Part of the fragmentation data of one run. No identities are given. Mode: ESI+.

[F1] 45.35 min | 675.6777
95.0861: 53, 109.0560: 47, 135.0740: 67, 147.1910: 123, 149.0321: 45, 161.0860: 97, 175.1040: 72, 183.9230: 173, 189.1930: 45, 203.2420: 43, 217.2321: 40, 243.2540: 51, 259.2130: 52, 307.2720: 159, 355.8720: 92, 369.3340: 999, 370.2640: 52, 383.6560: 89, 383.9571: 65, 398.9760: 41, 426.0060: 104, 440.7360: 49, 467.8340: 184, 482.8850: 90, 509.9750: 152, 524.8691: 138, 551.9000: 289, 583.9670: 40

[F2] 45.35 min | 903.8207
81.0260: 57, 83.0280: 32, 95.0091: 65, 97.1220: 60, 109.0581: 38, 121.0931: 35, 135.1040: 57, 245.1721: 34, 265.2861: 81, 266.2940: 33, 601.5920: 51, 602.5770: 220, 603.5240: 375, 604.5500: 999, 605.6000: 49, 606.6360: 132, 630.7110: 46

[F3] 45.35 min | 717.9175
358.6981: 446, 384.7610: 522, 386.9630: 751, 400.6810: 414, 401.7391: 429, 416.0390: 278, 427.7261: 308, 428.5270: 748, 428.9500: 559, 443.7390: 578, 468.7881: 532, 470.9110: 999, 484.7281: 330, 485.8290: 716, 498.5391: 366, 512.8290: 972, 513.2191: 515, 516.7671: 580, 523.8961: 947, 525.9011: 331, 527.8970: 327, 537.6880: 292, 545.1901: 334, 565.8530: 394, 566.8181: 323, 580.8810: 642, 593.9830: 358, 607.9041: 799

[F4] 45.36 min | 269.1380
55.8980: 132, 56.9301: 873, 69.0891: 180, 69.9140: 55, 70.9890: 281, 72.0121: 65, 80.9421: 81, 83.0820: 198, 83.9911: 93, 84.9421: 125, 86.0651: 61, 88.1150: 114, 88.9911: 55, 95.0330: 70, 97.0421: 72, 98.9940: 999, 100.0311: 491, 103.0960: 109, 122.0890: 66, 146.0480: 61, 158.1870: 359, 170.1121: 56, 206.1421: 55, 209.9020: 59, 224.1080: 62, 227.9581: 289, 235.0560: 94, 253.0920: 62

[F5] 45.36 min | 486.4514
58.9470: 218, 59.9590: 999, 73.9531: 39, 88.0950: 139, 102.0691: 153, 202.1781: 46, 285.2420: 37, 358.8200: 98, 374.2520: 35, 375.0460: 36, 387.0811: 52, 402.1550: 42, 402.4850: 66, 403.0491: 91, 426.0860: 37

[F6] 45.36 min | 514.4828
74.0701: 106, 99.9820: 129, 101.0500: 260, 102.0020: 218, 103.1090: 160, 123.0600: 121, 128.0040: 96, 176.8480: 101, 246.9480: 131, 353.1030: 106, 356.9620: 159, 357.3970: 294, 357.7020: 151, 358.0620: 383, 371.2381: 124, 371.7970: 507, 372.2950: 340, 385.6830: 912, 386.0860: 272, 399.8860: 999, 403.0200: 104, 403.4670: 260, 421.5170: 119, 425.9630: 215, 427.6631: 348, 441.4300: 95, 455.3321: 163, 459.6880: 119

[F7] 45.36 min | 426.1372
70.9961: 30, 83.0240: 59, 88.0330: 73, 99.9540: 74, 101.0560: 194, 101.9841: 50, 229.0540: 191, 270.9070: 137, 271.2670: 30, 324.2021: 33, 335.9910: 34, 349.0060: 107, 354.4301: 61, 354.8010: 32, 355.7770: 999, 356.8690: 46, 357.8121: 42, 369.6700: 79, 383.8781: 235, 426.1430: 140

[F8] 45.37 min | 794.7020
124.9450: 45, 142.1190: 55, 184.0831: 999, 185.0380: 38, 523.5160: 120, 551.4590: 62, 551.8270: 42, 737.5990: 42

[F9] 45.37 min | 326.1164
57.0840: 190, 59.0180: 443, 82.9670: 35, 84.9860: 43, 89.0200: 93, 100.1091: 37, 117.0180: 100, 120.9761: 64, 123.0570: 36, 145.1840: 30, 162.8841: 32, 165.0581: 154, 175.8651: 40, 183.1140: 139, 207.1320: 39, 223.9720: 34, 241.9460: 999, 266.0870: 31, 281.1150: 40, 283.9620: 58, 308.2861: 39, 309.1000: 69

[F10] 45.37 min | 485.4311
57.9871: 61, 58.9920: 999, 88.0470: 75, 88.9550: 51, 100.9970: 51, 102.0990: 556, 115.0860: 61, 123.0010: 42, 129.1681: 97, 134.0911: 44, 140.0101: 46, 183.9091: 116, 191.0500: 43, 202.2320: 68, 235.0901: 40, 242.9751: 107, 274.2210: 45, 284.0970: 122, 302.3040: 47, 318.0871: 36, 357.9930: 54, 359.0511: 69, 373.9810: 73, 383.3430: 43, 385.2960: 130, 400.8790: 60, 401.4170: 44, 401.8320: 146

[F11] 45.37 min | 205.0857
56.9540: 272, 73.0670: 142, 88.0431: 291, 101.1160: 195, 102.0521: 208, 105.0640: 404, 118.1601: 119, 119.0870: 193, 121.1001: 218, 122.9920: 156, 124.0380: 250, 125.0510: 138, 133.0270: 486, 134.9480: 309, 146.0411: 245, 149.0160: 168, 149.9860: 999, 160.0231: 423, 161.1200: 274, 162.0690: 147, 164.0080: 188, 165.0540: 110, 170.9160: 204, 177.7850: 355, 178.2141: 502, 187.8320: 160, 189.0140: 126, 197.2121: 110

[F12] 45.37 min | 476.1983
88.0490: 526, 89.0150: 69, 101.9901: 143, 142.0740: 999, 149.0010: 111, 149.9630: 96, 166.9491: 106, 202.0311: 86, 222.0361: 139, 224.0560: 117, 225.0751: 81, 225.9871: 119, 227.0490: 180, 228.0551: 131, 239.0420: 196, 239.9451: 201, 241.0400: 189, 241.9711: 121, 297.1110: 164, 298.0191: 150, 300.0190: 105, 301.1880: 105, 302.1470: 193, 334.8430: 82, 370.0781: 77, 371.3070: 220, 371.9250: 125, 372.2910: 186

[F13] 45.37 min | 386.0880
72.9150: 156, 74.0500: 149, 91.0120: 148, 99.0510: 82, 149.0711: 156, 150.1180: 40, 160.9601: 44, 166.9600: 118, 167.9821: 55, 218.7580: 41, 220.9690: 93, 222.0591: 234, 225.0750: 619, 225.9660: 614, 227.0130: 73, 228.0030: 50, 238.9090: 107, 239.2900: 85, 240.1390: 280, 244.8941: 71, 262.9850: 50, 294.9800: 42, 295.9280: 72, 299.2081: 68, 300.0060: 216, 327.1000: 111, 356.4360: 43, 357.7790: 999

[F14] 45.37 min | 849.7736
81.1020: 50, 82.9881: 96, 95.0731: 168, 96.9230: 49, 109.0870: 75, 123.1021: 122, 141.0700: 50, 184.0141: 138, 239.2050: 53, 240.2220: 42, 265.1420: 70, 311.2090: 40, 549.4280: 275, 549.8210: 128, 550.5021: 784, 551.5560: 118, 552.5031: 386, 575.5031: 454, 575.9250: 60, 576.5580: 999, 577.5211: 191, 578.0310: 78, 578.6300: 440, 604.5541: 129, 666.6100: 66, 789.5421: 41, 790.7030: 48, 831.7531: 42

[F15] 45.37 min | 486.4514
58.9800: 138, 59.9910: 999, 82.9940: 69, 89.0990: 109, 102.1170: 164, 114.0901: 70, 179.1410: 64, 185.0760: 108, 203.0680: 87, 238.9990: 64, 246.0710: 65, 258.8881: 102, 275.0320: 62, 292.9731: 102, 315.1451: 138, 321.7001: 78, 338.9060: 87, 346.2910: 396, 357.7980: 75, 359.1320: 137, 360.2030: 102, 361.8110: 70, 375.7320: 192, 408.7580: 102, 445.1521: 125, 449.6730: 72, 451.4271: 150, 469.3680: 71

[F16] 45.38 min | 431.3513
56.8940: 233, 68.9631: 110, 73.0081: 445, 74.9580: 112, 88.1100: 191, 91.0461: 315, 99.1030: 112, 102.1260: 205, 148.9330: 140, 165.0670: 199, 166.9461: 299, 175.1800: 172, 190.1210: 141, 191.1070: 135, 207.1040: 152, 217.1021: 251, 234.2700: 134, 342.8570: 295, 345.0550: 216, 358.9351: 284, 359.9160: 214, 360.4050: 287, 360.8090: 448, 361.1700: 999, 375.2121: 141, 385.3191: 116, 403.2410: 129, 413.4830: 279

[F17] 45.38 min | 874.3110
81.0851: 111, 97.0980: 35, 109.0460: 82, 247.1100: 41, 265.2860: 64, 287.1251: 59, 312.9460: 37, 314.3030: 999, 339.2050: 53, 380.2720: 36, 387.9321: 61, 391.0890: 39, 397.7691: 58, 475.8781: 35, 499.7541: 37, 555.1400: 37, 563.6030: 41, 573.6680: 52, 575.2090: 75, 575.6141: 408, 576.4601: 111, 577.6100: 336, 578.3170: 67, 601.6010: 223, 601.9970: 145, 603.4951: 69, 616.3311: 67, 750.5700: 56

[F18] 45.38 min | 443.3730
59.9681: 38, 68.9770: 31, 73.0371: 99, 88.0590: 49, 91.0010: 84, 98.9460: 40, 102.1410: 33, 149.0271: 270, 167.0380: 174, 203.0810: 77, 221.1930: 582, 239.0560: 999, 280.8911: 34, 285.0490: 82, 298.9990: 104, 299.3490: 52, 354.9651: 98, 357.7770: 34, 373.7531: 76, 387.4200: 45, 401.4231: 39

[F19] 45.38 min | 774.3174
183.9571: 87, 315.2640: 111, 316.2890: 167, 356.7931: 181, 384.8030: 406, 400.8560: 235, 426.7900: 426, 441.8230: 243, 468.8500: 567, 472.7120: 83, 483.8550: 307, 495.7450: 83, 510.9710: 999, 514.8320: 498, 515.8591: 110, 526.8881: 232, 537.8901: 96, 542.9110: 570, 553.1091: 194, 563.8231: 79, 564.9150: 113, 578.8500: 468, 591.8901: 145, 593.5961: 116, 605.8070: 178, 606.1561: 277, 610.9250: 103, 715.9360: 569

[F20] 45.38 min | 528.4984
86.0200: 80, 88.0620: 290, 102.0480: 999, 103.1120: 603, 104.0150: 746, 105.1250: 83, 111.0370: 61, 127.1021: 121, 133.0650: 58, 184.0130: 888, 243.1140: 71, 245.9680: 83, 247.8951: 79, 369.2260: 719, 369.7420: 73, 372.8221: 86, 384.3000: 81, 388.9601: 80, 391.4201: 121, 411.2810: 60, 415.1030: 58, 420.2261: 61, 427.2461: 87, 471.4160: 73, 474.2580: 115, 480.3980: 159, 485.2590: 188, 512.3110: 110

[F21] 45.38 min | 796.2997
102.1291: 643, 184.1030: 999, 523.2671: 44, 526.0060: 58, 551.5780: 65, 553.0070: 57, 737.4011: 54

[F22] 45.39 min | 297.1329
56.9761: 318, 71.0081: 135, 72.9640: 240, 74.9510: 33, 80.9830: 152, 83.0711: 122, 85.1200: 111, 91.0510: 180, 95.0870: 49, 97.0810: 122, 108.9631: 58, 111.0441: 110, 121.0061: 74, 123.0320: 45, 133.1331: 37, 139.1270: 49, 173.1470: 47, 198.9081: 48, 225.0311: 378, 226.0060: 160, 226.9460: 999, 229.0741: 155, 237.0210: 56, 243.1511: 35, 251.0530: 42, 279.1100: 41, 281.0771: 172, 283.1160: 170

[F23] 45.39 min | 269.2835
54.8980: 303, 57.0250: 147, 69.0820: 109, 70.9970: 62, 81.0441: 62, 82.9690: 75, 85.1020: 46, 95.1261: 31, 97.0980: 75, 99.0260: 999, 109.1240: 36, 125.0930: 74, 195.0251: 35, 213.2401: 45

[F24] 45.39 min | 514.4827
56.9590: 83, 73.9620: 76, 85.0680: 696, 87.0330: 82, 88.1070: 980, 89.0351: 317, 111.0370: 91, 119.0790: 999, 122.8780: 71, 127.0780: 119, 135.1371: 95, 280.9310: 124, 298.1471: 121, 317.9110: 145, 327.1760: 243, 355.2101: 696, 358.8520: 239, 360.2650: 85, 386.9740: 250, 401.7751: 142, 404.8600: 138, 405.1610: 72, 415.0690: 98, 415.4350: 86, 428.9940: 144, 442.8790: 112, 498.4401: 172, 499.0791: 195

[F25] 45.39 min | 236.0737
44.9380: 117, 57.0521: 815, 58.0101: 349, 58.9090: 62, 67.0540: 42, 74.0231: 110, 77.0540: 101, 95.0070: 542, 102.0860: 287, 104.0631: 222, 105.0171: 117, 107.0440: 82, 108.9960: 50, 121.1290: 51, 133.1430: 87, 134.1200: 84, 135.1700: 94, 137.0030: 64, 140.9700: 541, 142.9571: 36, 148.0021: 37, 179.1651: 230, 180.1210: 704, 190.0761: 49, 191.8400: 38, 194.1950: 62, 218.1921: 154, 219.0220: 999

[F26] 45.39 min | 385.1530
73.0210: 226, 90.9690: 212, 99.0381: 197, 148.9471: 133, 150.9641: 260, 165.0740: 90, 166.9960: 428, 168.9800: 194, 218.8920: 94, 221.1171: 228, 222.2081: 112, 223.0370: 400, 225.0750: 586, 226.1200: 346, 227.1340: 999, 229.0601: 129, 239.1020: 188, 240.1140: 111, 240.9771: 441, 245.9780: 181, 297.2141: 296, 298.1570: 431, 298.7690: 137, 299.1390: 111, 300.3110: 164, 301.0030: 380, 315.1430: 85, 358.9771: 176

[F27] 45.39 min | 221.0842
56.9580: 39, 73.0551: 236, 74.9451: 78, 89.0410: 33, 91.0250: 199, 93.0320: 107, 97.0240: 34, 121.0100: 60, 149.0300: 999, 162.9930: 32, 176.9881: 48, 180.9690: 30, 209.0040: 64

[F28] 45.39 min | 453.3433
72.9490: 14, 82.9621: 18, 87.9780: 15, 102.0911: 69, 109.0831: 20, 142.1511: 17, 209.1550: 104, 210.2271: 50, 336.2371: 60, 343.1790: 12, 347.3020: 28, 355.8990: 23, 383.7090: 18, 417.2451: 27, 435.2270: 393, 453.3460: 999

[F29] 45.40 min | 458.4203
56.9940: 64, 71.0430: 65, 73.9821: 266, 88.0780: 617, 89.0900: 115, 98.9720: 124, 102.1360: 198, 109.1320: 178, 121.0261: 90, 127.1160: 999, 138.9940: 86, 175.0581: 69, 181.0061: 146, 184.9340: 81, 198.9990: 295, 202.2330: 147, 203.1281: 491, 232.1511: 101, 295.1860: 92, 304.2241: 65, 308.1440: 340, 315.1840: 151, 358.3540: 257, 359.7020: 63, 360.7020: 82, 361.1940: 77, 386.8570: 67, 440.4710: 67

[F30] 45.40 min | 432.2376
68.9260: 70, 72.9951: 54, 74.0350: 50, 83.0261: 40, 88.0950: 47, 91.0450: 53, 98.9510: 74, 106.9550: 31, 111.0640: 36, 119.0701: 999, 123.0331: 43, 128.9400: 48, 133.0631: 55, 135.0740: 356, 168.0730: 48, 193.1051: 37, 208.9531: 35, 282.2610: 44, 295.1970: 34, 359.8040: 60, 360.9211: 33, 361.9330: 63, 397.0940: 31, 414.3500: 44, 415.3940: 52, 415.9411: 36

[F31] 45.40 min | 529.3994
85.0040: 74, 102.0881: 999, 103.1190: 225, 183.9850: 525, 511.4961: 81

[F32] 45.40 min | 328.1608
57.0651: 102, 88.0311: 47, 91.0050: 58, 99.0030: 206, 102.0210: 40, 111.0630: 56, 153.8771: 46, 221.0891: 730, 225.0340: 328, 227.0660: 56, 228.8540: 42, 230.0790: 47, 234.0591: 73, 238.0680: 59, 239.0160: 999, 243.9981: 57

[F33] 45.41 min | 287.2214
54.9310: 219, 57.0120: 417, 62.9500: 379, 68.9230: 999, 71.0160: 320, 79.0220: 198, 81.0790: 259, 83.0930: 197, 95.0670: 300, 99.0000: 808, 107.1140: 310, 109.0401: 334, 111.0981: 879, 119.0581: 174, 124.9550: 281, 133.0960: 387, 135.1180: 372, 146.9470: 261, 149.1250: 228, 159.0631: 261, 161.0680: 459, 161.9290: 178, 162.9721: 188, 171.0111: 293, 175.0880: 467, 189.1370: 266, 227.1650: 192, 269.0530: 609

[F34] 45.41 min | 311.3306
56.9610: 104, 68.9080: 40, 71.0411: 53, 72.9660: 163, 83.0950: 39, 85.0740: 31, 91.0250: 168, 97.0750: 44, 221.0771: 810, 225.0390: 456, 227.0180: 100, 238.2060: 34, 239.0540: 999

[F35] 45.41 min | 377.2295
57.0261: 32, 60.0791: 58, 102.0491: 999, 105.0221: 43, 129.1321: 58, 148.9490: 45, 179.0560: 40, 223.0870: 33, 226.8450: 34, 334.9420: 76, 335.3430: 38, 335.8430: 85, 336.2090: 270, 344.7520: 31

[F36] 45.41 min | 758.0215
73.0351: 52, 86.0010: 61, 149.0540: 58, 167.0820: 66, 184.0401: 999, 220.9190: 59, 225.1330: 35, 238.9480: 62, 285.0620: 30, 299.0150: 349, 340.7991: 33, 344.9270: 36, 355.0490: 117, 356.8740: 38, 359.0040: 111, 384.7340: 35, 385.1371: 59, 399.6540: 35, 414.9740: 152, 426.9080: 87, 429.2410: 48, 468.8621: 68, 495.6741: 42, 503.0620: 56, 510.9221: 57, 552.9951: 92, 698.0600: 35

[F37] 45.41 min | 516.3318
57.0100: 61, 74.0950: 103, 88.0860: 454, 89.1210: 139, 90.0101: 99, 100.0971: 52, 109.0200: 42, 115.0781: 55, 119.0531: 999, 123.0450: 34, 127.0280: 113, 133.1321: 52, 135.0281: 96, 154.9970: 82, 241.1260: 60, 281.0600: 68, 284.1410: 45, 286.1080: 46, 327.0310: 70, 330.8050: 40, 355.1541: 576, 364.9520: 42, 369.1820: 33, 371.0911: 34, 415.1980: 208, 422.1240: 43, 498.5240: 35, 499.7271: 54

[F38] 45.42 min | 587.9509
356.0070: 739, 360.0350: 149, 369.7141: 137, 370.4410: 355, 370.8000: 429, 371.4061: 124, 387.1090: 222, 387.7990: 875, 388.1720: 162, 396.8591: 183, 397.7250: 999, 412.9090: 532, 427.5100: 114, 428.7620: 237, 429.6920: 591, 430.1691: 231, 438.8410: 365, 439.8580: 967, 444.0360: 122, 454.9220: 493, 471.0001: 203, 472.0140: 380, 472.4240: 115, 480.6650: 124, 482.0090: 235, 513.8651: 201, 514.2311: 120, 555.9950: 523

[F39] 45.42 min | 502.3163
88.0770: 999, 102.0420: 54, 133.0030: 39, 135.0810: 44, 147.0700: 33, 291.2450: 30, 308.2960: 90, 443.0670: 75

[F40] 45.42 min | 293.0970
57.0160: 147, 58.9680: 111, 68.9641: 41, 70.9691: 46, 81.0150: 50, 95.0771: 73, 97.0790: 35, 101.0300: 941, 109.1410: 96, 111.0820: 47, 121.0621: 70, 123.0270: 999, 135.0540: 37, 137.1431: 74, 149.0180: 288, 151.0480: 49, 171.0470: 36, 177.0640: 78, 197.1160: 167, 205.1641: 63, 209.2091: 37, 217.2390: 49, 229.2440: 39, 235.2581: 44, 237.1301: 91, 243.1180: 34, 247.0690: 71, 250.9741: 46

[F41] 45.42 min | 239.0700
44.9361: 732, 56.9970: 415, 58.9730: 98, 66.9870: 104, 68.9750: 122, 73.0480: 486, 81.0640: 126, 82.9960: 143, 89.0880: 462, 91.0431: 609, 94.9990: 186, 96.9831: 135, 104.9240: 309, 107.0730: 124, 109.0931: 251, 111.0670: 133, 119.0430: 96, 120.9751: 104, 123.0290: 188, 133.0470: 148, 148.9820: 94, 154.9970: 105, 163.0540: 92, 183.1570: 79, 193.2301: 97, 203.2400: 86, 211.0940: 151, 221.0520: 999

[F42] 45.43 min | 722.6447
73.9741: 999, 102.1290: 30, 145.0181: 54, 146.8210: 38, 183.9881: 98, 184.9771: 62, 210.8871: 30, 268.0060: 43, 280.1260: 44, 328.2650: 37, 358.6941: 54, 369.2940: 65, 406.2740: 65, 502.9880: 31, 539.3671: 59, 551.2170: 32, 576.5671: 131, 584.8370: 32, 598.4470: 107, 636.5680: 46, 669.5830: 34, 694.4040: 34

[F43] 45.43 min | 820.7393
71.0490: 46, 85.0310: 45, 86.0380: 107, 95.1060: 167, 109.1500: 51, 123.1580: 37, 135.1180: 59, 152.9851: 40, 165.1570: 46, 184.0771: 999, 184.8651: 75, 313.2330: 64, 400.7420: 37, 424.4631: 37, 449.7180: 56, 521.5290: 232, 522.5130: 63, 523.4300: 70, 523.9850: 50, 538.8260: 43, 547.2130: 97, 547.6301: 226, 549.4650: 264, 549.8050: 69, 575.6150: 200, 722.8420: 51, 761.4041: 75, 784.4580: 41

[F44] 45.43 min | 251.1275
58.9370: 999, 81.0830: 35, 95.0930: 101, 98.9331: 218, 104.9970: 45, 109.1190: 30, 120.0060: 108, 133.1340: 36, 145.0510: 32, 148.9550: 213, 153.0940: 67, 163.0540: 55, 175.1430: 56, 194.9910: 45, 233.1020: 103

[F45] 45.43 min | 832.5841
86.0531: 154, 86.9600: 38, 146.9210: 102, 149.0001: 43, 167.0351: 38, 184.0600: 801, 221.2021: 55, 224.8821: 84, 239.0610: 109, 285.1151: 53, 299.1210: 173, 341.2010: 39, 355.0091: 452, 358.9661: 122, 397.1880: 44, 398.4801: 43, 401.1820: 48, 526.1390: 49, 561.2111: 39, 572.6710: 49, 573.6200: 40, 575.6241: 54, 627.5530: 136, 649.5010: 999, 718.5740: 68, 755.4070: 48, 773.5430: 330, 814.6650: 42

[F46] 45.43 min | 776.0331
315.2480: 86, 356.7690: 197, 384.8430: 358, 424.8800: 78, 425.8541: 85, 426.8051: 589, 441.7281: 243, 442.7861: 76, 468.8130: 639, 472.8260: 81, 483.7990: 320, 484.9141: 78, 510.9231: 999, 514.8580: 394, 515.8720: 136, 525.8231: 93, 526.9431: 191, 537.9100: 69, 542.8740: 534, 551.7800: 71, 552.9271: 196, 564.8270: 117, 565.1510: 71, 578.8651: 442, 591.9850: 239, 606.0370: 447, 610.8000: 78, 716.0070: 633

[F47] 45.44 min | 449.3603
59.9410: 999, 71.0251: 402, 72.8931: 433, 81.0491: 174, 85.0311: 148, 88.0800: 274, 97.0850: 127, 98.9700: 203, 102.1030: 365, 118.9860: 140, 123.0230: 450, 135.1490: 146, 141.0760: 937, 149.1161: 214, 179.2140: 249, 202.2491: 138, 224.9480: 156, 261.1970: 173, 285.2860: 227, 322.7980: 165, 337.0871: 273, 338.1160: 252, 354.9790: 365, 362.0760: 246, 362.9310: 120, 404.8080: 252, 406.2991: 126, 415.2730: 129

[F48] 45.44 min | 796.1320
94.8921: 32, 102.1291: 999, 184.1051: 398, 384.4351: 57, 406.0840: 35, 468.8671: 91, 511.0530: 51, 527.4341: 34, 534.0231: 36, 537.8760: 41, 550.4610: 41, 552.9510: 147, 558.1280: 35, 584.0930: 45, 584.9200: 104, 589.8470: 52, 606.8070: 33, 736.0780: 33

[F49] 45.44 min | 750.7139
67.0180: 37, 85.1060: 117, 100.0731: 207, 102.1161: 999, 111.1431: 57, 147.0191: 100, 183.8200: 48, 292.2860: 46, 339.0271: 46, 361.3150: 58, 386.8550: 43, 390.4680: 54, 403.2941: 37, 469.7980: 38, 495.6720: 38, 496.7430: 41, 501.0171: 37, 509.0360: 53, 533.0090: 45, 550.8771: 63, 582.0890: 41, 604.6020: 94, 607.4790: 107, 626.5710: 167, 630.8320: 41, 655.4291: 42, 714.6700: 37, 733.1310: 55

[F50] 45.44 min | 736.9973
74.0911: 217, 101.9900: 544, 356.7320: 324, 371.8451: 193, 384.7260: 553, 424.1840: 103, 427.1211: 144, 428.1141: 260, 429.9131: 121, 430.8560: 104, 468.9530: 443, 469.7760: 106, 482.8060: 98, 483.8900: 183, 497.1680: 103, 510.8740: 587, 511.2451: 228, 514.1200: 102, 514.8570: 116, 525.7890: 281, 526.9301: 205, 552.9450: 867, 584.9310: 165, 605.9940: 101, 617.0211: 234, 618.8660: 145, 619.8160: 139, 658.8751: 999

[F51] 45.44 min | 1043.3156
371.7991: 102, 384.8870: 215, 398.7570: 51, 399.7310: 176, 400.7360: 176, 414.8110: 70, 425.9020: 79, 426.7870: 555, 440.7350: 98, 441.8720: 154, 467.8681: 109, 468.8340: 475, 469.4320: 63, 480.8820: 70, 483.8100: 139, 484.6590: 110, 493.1360: 68, 510.9200: 572, 520.8091: 74, 525.0330: 81, 525.8400: 424, 526.3240: 53, 551.8701: 74, 552.2270: 98, 552.9810: 999, 584.9130: 218, 605.0690: 80, 699.0260: 213

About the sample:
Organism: Homo sapiens
Instrument: Orbitrap Eclipse
Preparation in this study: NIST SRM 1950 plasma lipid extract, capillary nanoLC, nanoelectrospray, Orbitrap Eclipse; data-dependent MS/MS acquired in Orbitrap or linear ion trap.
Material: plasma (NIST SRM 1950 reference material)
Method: MS/MS in quadrupole linear ion trap
Project: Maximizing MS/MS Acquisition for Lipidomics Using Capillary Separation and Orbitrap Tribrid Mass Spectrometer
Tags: lipidomics, nanoLC, tribrid instrument
